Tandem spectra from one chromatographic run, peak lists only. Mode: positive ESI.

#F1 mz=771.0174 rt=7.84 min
115.1042 9; 117.0907 9; 186.1183 9; 191.1220 8; 206.1399 9; 225.1469 10
233.1705 16; 262.1465 8; 275.1382 8; 291.2112 12; 337.1020 100; 337.2213 8
338.1018 23; 365.1385 22; 377.2303 9; 420.1722 9; 453.2016 10; 459.3334 10
474.2947 16; 764.5200 12; 768.2487 9; 771.0129 19

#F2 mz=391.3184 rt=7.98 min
83.0768 10; 95.0461 9; 122.1607 6; 123.0398 100; 123.1150 12; 124.0418 15
125.0518 7; 137.0586 7; 138.0595 6; 149.0581 20; 151.0707 6; 163.0733 26
170.9983 7; 177.0752 7; 267.0104 7; 268.2096 7; 293.2177 6; 317.2387 6
320.2076 6; 321.2262 7; 389.1904 12; 389.2892 7

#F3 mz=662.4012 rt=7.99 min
115.0755 3; 157.1179 3; 175.1322 4; 335.2563 10; 337.1025 100; 338.1076 12
340.1042 3; 348.2830 39; 349.2855 19; 351.1187 3

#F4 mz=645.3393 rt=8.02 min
149.0536 4; 331.2222 35; 332.2247 9; 335.2548 18; 337.1020 100; 338.1075 12

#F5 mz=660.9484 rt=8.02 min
87.0401 9; 117.0857 26; 157.1182 13; 175.1318 20; 177.1251 8; 233.1668 19
277.2148 15; 278.2209 17; 295.2283 13; 296.2256 9; 313.1967 11; 327.2520 42
328.2570 10; 335.2523 10; 337.1042 100; 338.1107 20; 347.2376 9; 348.2845 16
365.1356 10; 549.3226 17; 658.4064 8; 658.4581 8

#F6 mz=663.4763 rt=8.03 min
103.0349 4; 115.0748 4; 117.0862 7; 233.1696 5; 244.1608 4; 255.1492 3
337.1029 33; 337.2329 7; 338.1045 10; 348.2856 10; 349.1996 7; 349.2346 13
349.2785 5; 351.1787 6; 365.1329 5; 366.1434 5; 433.2289 5; 491.2855 5
586.3566 4; 660.4438 4; 661.4512 5; 663.4774 100

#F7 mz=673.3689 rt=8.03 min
163.0729 16; 331.2185 13; 332.2276 4; 337.1049 7; 338.2190 3; 361.2633 4
365.1340 100; 366.1348 11; 367.1367 5; 501.3304 3

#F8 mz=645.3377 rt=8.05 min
149.0540 10; 331.2224 22; 332.2271 8; 335.2521 10; 337.1020 100; 338.1048 15

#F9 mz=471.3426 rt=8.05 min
95.0827 5; 137.0941 4; 151.0677 5; 151.0881 5; 164.1093 6; 164.9146 5
173.1330 5; 177.0816 7; 179.0676 4; 216.1477 6; 220.0512 4; 300.9698 4
321.3037 5; 363.1692 5; 365.1225 5; 382.2517 4; 416.0775 6; 431.1021 4
439.2807 5; 467.5383 4; 469.3145 4; 471.3435 100

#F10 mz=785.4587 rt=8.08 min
89.0554 4; 113.0912 4; 134.0953 5; 171.0873 4; 175.1504 5; 184.0686 11
203.1754 7; 244.1320 4; 245.1517 4; 331.2313 4; 337.0490 4; 337.1028 100
338.1045 21; 445.2298 11; 465.3004 4; 471.3416 65; 472.3426 15; 693.4653 4
728.4929 4; 781.5024 4; 783.4604 7; 785.4672 4

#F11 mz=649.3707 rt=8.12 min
335.2528 16; 336.2575 3; 337.1027 100; 338.1060 21

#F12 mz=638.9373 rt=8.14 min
108.0831 14; 117.0480 21; 133.0817 16; 186.0924 10; 186.1248 21; 215.1346 11
215.1640 12; 230.0580 11; 233.1468 14; 233.1760 11; 277.2183 18; 278.2174 17
279.1626 12; 309.2343 27; 310.2476 14; 325.1698 10; 331.2224 100; 332.2258 28
337.1006 53; 338.1167 25; 389.2455 12; 447.2596 11

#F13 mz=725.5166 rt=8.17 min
103.0357 7; 115.0721 5; 119.0681 7; 153.1248 5; 168.1071 6; 169.0360 5
175.1256 8; 256.1578 5; 259.1796 6; 260.1988 6; 265.1340 5; 269.0183 6
284.1860 5; 337.0982 10; 365.1182 6; 369.1314 5; 391.0644 5; 490.2752 5
521.2925 6; 599.3632 5; 609.3232 7; 725.5093 100

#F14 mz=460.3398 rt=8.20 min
95.0818 8; 101.0574 6; 105.0668 7; 109.0965 13; 121.0975 10; 123.0311 5
123.1112 8; 124.0865 5; 135.0810 9; 151.0717 100; 151.1073 13; 152.0794 7
163.1444 9; 165.0859 10; 177.0933 8; 189.0828 6; 191.1015 34; 203.1046 7
205.1203 34; 206.1535 5; 237.1863 12; 439.3297 6

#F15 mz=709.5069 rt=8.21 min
99.0737 4; 115.0657 4; 117.0852 12; 175.1279 12; 233.1697 8; 251.1824 3
273.1911 3; 279.2217 4; 291.2172 7; 337.1091 4; 338.1102 3; 365.1330 100
366.1353 16; 367.1394 6; 447.2883 4; 651.3820 4; 706.4773 4; 707.4852 4

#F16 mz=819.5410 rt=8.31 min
81.0649 7; 113.0904 5; 115.0693 5; 117.0879 5; 137.0934 6; 156.1048 6
184.0756 9; 191.1130 5; 209.1285 5; 223.1521 6; 239.2384 6; 245.1547 5
337.1025 14; 388.8042 7; 425.3268 5; 441.3394 6; 492.2530 6; 501.2927 9
502.2983 12; 503.2990 8; 817.5221 5; 819.5414 100

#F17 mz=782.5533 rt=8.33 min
115.0723 22; 117.0886 32; 118.0866 21; 157.1186 34; 175.1319 58; 191.1027 12
215.1653 15; 233.1702 21; 235.1142 13; 244.1651 20; 273.1955 12; 291.2101 23
313.1987 14; 337.0998 15; 349.2582 12; 365.1352 100; 366.1397 41; 563.3841 12
734.4847 13; 780.5270 25; 781.0077 15; 782.5621 17

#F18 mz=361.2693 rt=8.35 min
77.0346 8; 105.0047 3; 105.0300 100; 106.0306 14; 163.0739 44; 213.1273 4

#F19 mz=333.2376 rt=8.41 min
105.0290 88; 106.0330 12; 149.0557 100; 150.0599 9

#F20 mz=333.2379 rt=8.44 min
105.0286 92; 106.0336 8; 149.0561 100; 150.0603 23

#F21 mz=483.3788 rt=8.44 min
91.0623 5; 107.0820 5; 123.1119 4; 126.0596 4; 147.1217 4; 192.1035 4
201.1294 6; 209.0780 3; 224.1136 6; 226.0428 4; 233.1136 4; 253.0976 3
267.1537 5; 317.1494 4; 337.1002 8; 366.1394 4; 433.2596 4; 453.3759 7
481.2608 6; 481.3300 8; 481.3691 12; 483.3783 100

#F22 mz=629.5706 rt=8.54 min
109.0967 4; 111.1116 6; 121.0974 7; 125.1298 5; 135.1129 15; 139.1087 4
149.1294 12; 151.1448 6; 153.1239 4; 163.1445 6; 165.1592 4; 167.1395 6
177.1591 4; 191.1785 9; 195.1708 6; 205.1902 5; 247.2389 73; 248.2431 14
265.2498 89; 266.2538 16; 297.2765 100; 298.2790 21

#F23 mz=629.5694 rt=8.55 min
109.0950 4; 121.0971 5; 123.1103 5; 125.0924 5; 135.1133 15; 149.1279 14
153.1230 5; 157.1191 7; 163.1474 4; 165.1606 4; 171.1311 4; 177.1575 7
181.1564 5; 191.1792 5; 247.2393 61; 248.2429 7; 265.2495 67; 266.2532 11
297.2760 100; 298.2775 18; 325.2183 4; 337.2057 6

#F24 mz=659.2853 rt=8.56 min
105.0280 2; 210.1091 2; 217.0957 2; 219.1397 3; 220.9744 3; 233.1651 2
239.0389 2; 315.1859 2; 322.2061 3; 338.0160 3; 347.1390 4; 347.2554 3
372.6984 2; 402.2706 3; 450.3090 2; 542.3401 2; 582.2499 3; 583.2429 6
627.4069 3; 638.2948 3; 639.3116 10; 659.2836 100

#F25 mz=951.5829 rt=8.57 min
89.0556 9; 227.1507 9; 273.1488 9; 274.9775 9; 280.2301 10; 320.8657 8
325.2014 12; 326.2104 16; 337.0970 10; 337.2018 12; 337.2686 10; 464.3147 9
581.2396 25; 582.2460 12; 582.2764 15; 637.2372 12; 637.3010 100; 638.3077 29
639.3215 10; 755.4105 9; 948.6351 12; 949.6479 13

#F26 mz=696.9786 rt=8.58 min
117.0510 27; 117.0849 73; 118.0872 25; 133.0803 54; 157.1195 25; 175.1324 100
176.1349 30; 186.1268 25; 191.1207 25; 233.1759 38; 273.1811 31; 291.2168 69
292.2169 25; 337.1074 51; 367.2185 24; 381.1068 24; 382.1153 29; 389.2413 29
447.2580 34; 447.2874 30; 637.2982 44; 693.4924 30

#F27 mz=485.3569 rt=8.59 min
107.0453 5; 109.1076 5; 124.0794 5; 131.0420 6; 151.0687 6; 163.0268 4
164.9133 4; 173.0725 7; 174.0871 8; 225.0858 5; 229.1542 4; 276.1623 4
284.0497 5; 287.0749 6; 349.3602 4; 369.1412 6; 375.2383 4; 413.1562 6
472.2997 4; 483.3891 5; 485.3557 100

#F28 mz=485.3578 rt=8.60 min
120.9907 7; 121.0982 5; 161.1255 4; 161.1759 4; 162.0204 15; 164.9571 4
169.0251 4; 173.0124 4; 189.1591 5; 203.1086 5; 275.1793 5; 338.1058 4
374.3080 3; 379.3157 6; 386.2864 5; 411.2091 4; 482.3654 4; 483.3869 4
485.3596 100

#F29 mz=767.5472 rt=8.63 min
115.0689 12; 117.0845 19; 157.1187 16; 175.1299 49; 176.1334 13; 186.1185 25
205.1024 29; 233.1734 17; 291.2135 38; 306.8541 11; 337.1020 100; 337.2745 21
349.2554 17; 361.2034 11; 365.1356 55; 372.7553 11; 407.2924 11; 419.2271 12
465.3423 14; 646.4313 11; 764.5222 15; 765.5231 14

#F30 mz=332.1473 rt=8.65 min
93.0658 3; 95.0803 3; 105.0291 92; 106.0324 10; 107.0815 3; 149.0565 100
150.0599 14

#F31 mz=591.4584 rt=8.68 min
87.0416 8; 115.0732 7; 121.0979 8; 134.0819 7; 142.1045 8; 229.1952 13
266.8933 7; 278.1890 7; 283.1586 7; 293.2030 22; 321.2505 8; 330.2199 11
336.2591 9; 337.1012 7; 338.1077 9; 364.2828 8; 385.2414 11; 421.1980 7
421.3084 10; 471.2852 8; 565.3123 9; 591.4553 100

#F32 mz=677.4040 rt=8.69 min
335.2521 11; 337.1028 26; 338.1054 4; 363.2486 4; 365.1337 100; 366.1362 15

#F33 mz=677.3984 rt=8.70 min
335.2531 32; 336.2581 7; 337.1010 27; 338.1038 5; 363.2477 12; 365.1333 100
366.1368 21

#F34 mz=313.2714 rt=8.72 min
77.0349 8; 79.0496 9; 81.0640 20; 82.0664 6; 91.0492 22; 94.0670 6
95.0816 17; 96.0466 6; 96.0857 9; 105.0286 100; 105.0652 9; 108.0812 6
109.0581 6; 110.1005 9; 119.0806 13; 137.0882 6; 147.1123 9; 149.0565 52
150.0577 21; 165.1608 7; 195.1710 9; 254.1258 7

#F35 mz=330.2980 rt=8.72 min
82.0688 7; 93.0598 5; 97.0616 5; 97.0954 5; 105.0292 81; 106.0319 8
107.0780 9; 109.0990 16; 110.0998 6; 115.0707 4; 119.0783 9; 121.0951 6
123.1122 10; 133.0297 4; 141.1239 22; 147.1140 6; 149.0561 100; 150.0559 4
151.1075 5; 161.1331 6; 253.2516 5; 263.2403 4

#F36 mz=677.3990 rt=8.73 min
335.2541 19; 336.2571 5; 337.1029 50; 338.1035 8; 363.2490 10; 365.1343 100
366.1376 19

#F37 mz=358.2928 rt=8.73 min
91.0530 6; 93.0627 8; 105.0293 100; 105.0677 7; 107.0787 22; 109.0987 7
119.0889 6; 121.0970 22; 129.0802 7; 159.1104 9; 160.0927 5; 163.0727 70
164.0751 7; 165.1156 6; 171.1120 10; 173.1062 8; 176.1328 7; 178.8508 6
231.1780 6; 250.2312 6; 259.2026 6; 277.2160 43

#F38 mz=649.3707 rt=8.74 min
335.2531 15; 337.1024 100; 338.1060 17

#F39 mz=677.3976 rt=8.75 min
335.2514 6; 337.1027 44; 338.1042 9; 365.1338 100; 366.1366 14; 367.1405 4

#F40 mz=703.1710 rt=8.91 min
86.0930 7; 117.0867 14; 163.0726 13; 175.1259 9; 177.1112 9; 184.0714 57
204.1510 6; 337.0972 7; 359.1761 6; 363.2834 17; 365.1351 100; 366.1318 7
447.2970 8; 465.3447 6; 466.3387 7; 505.3319 8; 593.3829 7; 621.4152 6
679.4487 8; 699.4767 8; 699.9775 10; 701.4137 6

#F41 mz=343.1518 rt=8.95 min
99.0801 5; 105.0298 100; 106.0317 26; 159.1135 6; 163.0702 39; 164.0763 7
164.8990 6; 185.1149 5; 195.0918 4; 211.0680 5; 341.2506 6

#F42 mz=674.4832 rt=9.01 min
81.0664 8; 115.0712 8; 117.0867 21; 133.0856 10; 157.1163 26; 163.0708 46
175.1256 7; 232.1221 8; 241.1373 7; 261.2214 7; 279.2308 10; 291.2295 12
311.2491 10; 337.1032 69; 343.1485 20; 365.1342 100; 367.2004 7; 405.2413 8
505.3342 8; 513.2973 7; 539.3004 7; 658.3846 8

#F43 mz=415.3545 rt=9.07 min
123.0786 6; 151.0710 100; 152.0752 11; 163.1085 4; 165.0885 6; 176.0795 3
177.0874 7; 191.1052 28; 205.1168 9

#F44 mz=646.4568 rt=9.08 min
115.0704 7; 117.0898 15; 148.1139 5; 157.1197 9; 175.1286 16; 233.1733 7
235.1114 5; 337.1017 100; 351.2309 5; 354.2478 5; 367.2595 6; 389.1990 6
389.2458 5; 400.2477 5; 425.3011 6; 469.2884 5; 477.2635 8; 501.3734 5
563.3807 5; 603.4100 6; 643.4620 7; 644.4424 7

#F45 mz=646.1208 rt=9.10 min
108.0854 10; 117.0829 14; 133.0827 10; 141.1202 8; 157.1173 31; 175.1278 46
233.1745 10; 253.1962 9; 260.9596 8; 279.2340 10; 297.2394 10; 326.8192 8
331.2023 11; 337.1029 100; 365.1298 15; 371.2240 26; 447.2896 9; 505.8553 9
585.3744 10; 625.3744 9; 642.7603 8; 644.4502 11

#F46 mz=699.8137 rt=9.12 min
87.0400 9; 117.0863 9; 133.0815 18; 149.0931 6; 157.1204 12; 163.0718 8
175.1264 18; 177.1065 8; 179.0923 6; 184.0710 36; 224.1656 6; 233.1748 24
277.2253 6; 291.2179 11; 309.2349 6; 337.1016 100; 338.1060 30; 363.1677 8
370.2505 6; 386.2351 6; 435.2540 7; 697.4093 8

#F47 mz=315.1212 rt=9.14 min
77.0395 6; 104.9887 5; 105.0294 100; 105.0587 8; 106.0351 5; 148.0654 4
149.0559 92; 150.0615 10; 172.0801 6; 180.1473 6; 189.1081 4; 230.1369 6
254.1356 4

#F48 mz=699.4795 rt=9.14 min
115.0714 5; 117.0880 11; 133.0829 6; 157.1223 9; 159.1375 4; 173.1128 6
175.1280 20; 184.0691 7; 207.2105 4; 233.1759 6; 234.1741 4; 249.1682 4
309.2284 4; 337.1029 100; 338.1089 22; 339.1109 5; 505.3384 3; 521.3486 4
551.3350 4; 650.7477 4; 696.4616 5; 699.4752 7

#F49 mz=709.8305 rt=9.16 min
99.0778 8; 115.0693 3; 117.0851 8; 133.0800 5; 138.0945 3; 157.1159 6
175.1282 13; 233.1706 10; 279.2280 3; 349.2581 3; 363.1919 4; 365.1342 100
366.1378 39; 371.2227 4; 623.3900 4; 707.4655 3

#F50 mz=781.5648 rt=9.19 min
99.0767 17; 115.0727 15; 117.0861 47; 157.1208 29; 175.1281 57; 205.1457 16
206.1371 23; 233.1738 52; 244.1615 15; 291.2104 36; 337.1010 100; 349.2228 17
349.2564 14; 365.1271 15; 384.2429 14; 389.2443 24; 506.2920 16; 563.3633 15
621.4216 25; 674.4998 15; 679.4139 15; 773.0419 15

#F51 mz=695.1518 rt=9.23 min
87.0392 13; 99.0770 20; 115.0717 17; 117.0877 65; 157.1192 44; 175.1295 63
177.1121 12; 219.1530 12; 226.9541 19; 233.1727 58; 239.1497 18; 291.2198 20
329.2047 13; 337.1023 100; 353.0784 15; 367.2614 13; 381.1138 20; 447.2894 23
503.3283 12; 607.4028 15; 691.4841 17; 693.5570 27

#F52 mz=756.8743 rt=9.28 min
99.0757 29; 115.0692 17; 117.0871 88; 133.0806 24; 157.1192 33; 175.1311 100
221.1367 22; 233.1723 64; 244.1637 15; 291.2144 25; 337.1039 23; 338.1983 13
349.1792 18; 349.2575 28; 365.1341 13; 445.2343 20; 447.2901 24; 505.3387 27
563.3661 15; 591.3834 13; 609.3857 16; 621.4195 19

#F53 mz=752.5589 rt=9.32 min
99.0770 22; 117.0868 61; 133.0802 15; 157.1198 22; 159.1358 19; 175.1298 100
176.1364 20; 186.1287 19; 191.1238 20; 215.1591 24; 233.1695 46; 244.1641 23
291.2117 22; 337.1024 22; 389.2513 36; 407.2938 19; 447.2984 17; 466.3424 21
505.3301 32; 563.3820 21; 679.4551 22; 749.5159 15

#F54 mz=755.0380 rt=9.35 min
99.0759 15; 101.0913 17; 115.0704 37; 117.0872 85; 157.1173 37; 175.1293 100
186.1184 55; 215.1570 15; 233.1728 73; 244.1568 17; 273.1895 16; 291.2125 23
349.2566 31; 389.2501 34; 407.2995 25; 425.3070 21; 447.2896 63; 505.3326 37
563.3762 24; 621.4180 33; 679.4639 15; 755.0382 25

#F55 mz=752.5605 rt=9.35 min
101.0918 14; 115.0708 26; 117.0865 98; 157.1205 31; 175.1309 45; 186.1189 41
215.1516 19; 233.1696 100; 244.1620 15; 291.2172 28; 331.1977 18; 335.2207 14
349.2603 24; 389.2485 48; 407.3018 22; 425.3044 17; 445.2995 17; 447.2821 23
505.3304 19; 563.3731 21; 621.4191 27; 679.4608 15

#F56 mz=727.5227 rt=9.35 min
115.0715 25; 117.0859 25; 131.0669 14; 133.0832 63; 157.1184 38; 159.1325 19
175.1298 100; 177.1112 21; 205.1422 22; 209.1372 13; 221.1331 27; 233.1755 48
291.2117 28; 327.6921 12; 337.1012 40; 367.2502 14; 399.2789 12; 447.2929 19
449.2791 12; 521.3390 13; 588.4032 16; 725.5668 16

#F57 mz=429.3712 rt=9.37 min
135.0755 3; 137.0923 19; 165.0879 100; 166.0922 18

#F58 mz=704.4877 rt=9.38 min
99.0751 3; 115.0706 5; 117.0875 11; 135.0997 3; 147.0986 6; 175.1319 8
176.1335 6; 184.0724 10; 191.1227 3; 233.1730 18; 337.1043 18; 365.1342 100
365.1910 4; 366.1361 9; 609.3844 3

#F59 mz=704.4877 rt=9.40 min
89.0533 4; 117.0883 12; 133.0856 3; 175.1290 7; 184.0671 11; 233.1698 4
291.2141 5; 337.1111 13; 365.1335 100; 366.1357 10; 704.4794 3

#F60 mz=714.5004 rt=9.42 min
87.0403 15; 99.0753 21; 115.0707 48; 117.0857 67; 118.0918 10; 133.0834 22
147.0957 11; 157.1227 19; 175.1301 100; 195.1204 9; 217.1773 10; 233.1725 41
235.1578 15; 261.1248 12; 273.2086 18; 291.2112 20; 337.1013 24; 350.2645 10
447.2915 18; 505.3520 12; 558.4050 13; 667.4256 11

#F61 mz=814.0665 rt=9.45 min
99.0758 19; 115.0706 19; 117.0515 26; 117.0868 68; 157.1183 62; 175.1294 100
206.1362 16; 215.1382 20; 215.1626 16; 233.1706 55; 273.2034 21; 291.2129 23
293.1973 16; 299.7120 17; 301.8539 16; 407.2976 16; 447.2587 16; 465.3493 22
469.3718 16; 505.3257 20; 679.4490 16; 810.5980 16

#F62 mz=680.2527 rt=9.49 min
337.1031 44; 338.1046 11; 365.1331 100; 366.1385 21; 367.1374 3

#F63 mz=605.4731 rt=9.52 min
109.0949 1; 159.0256 1; 187.1399 1; 226.9454 1; 233.1679 2; 253.1657 1
277.1889 1; 283.1725 1; 291.1575 1; 307.2229 22; 308.2229 3; 309.1132 1
309.2249 2; 313.1943 1; 321.2364 17; 322.2415 5; 331.2093 1; 365.1434 1
389.2655 1; 460.2505 1; 603.4261 2; 605.4751 100

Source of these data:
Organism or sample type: Mus musculus
Mass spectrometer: maXis
Strain: C57BL/6NHsd
Material: feces
Study: Letrozole Treated Mice Fecal Metabolome
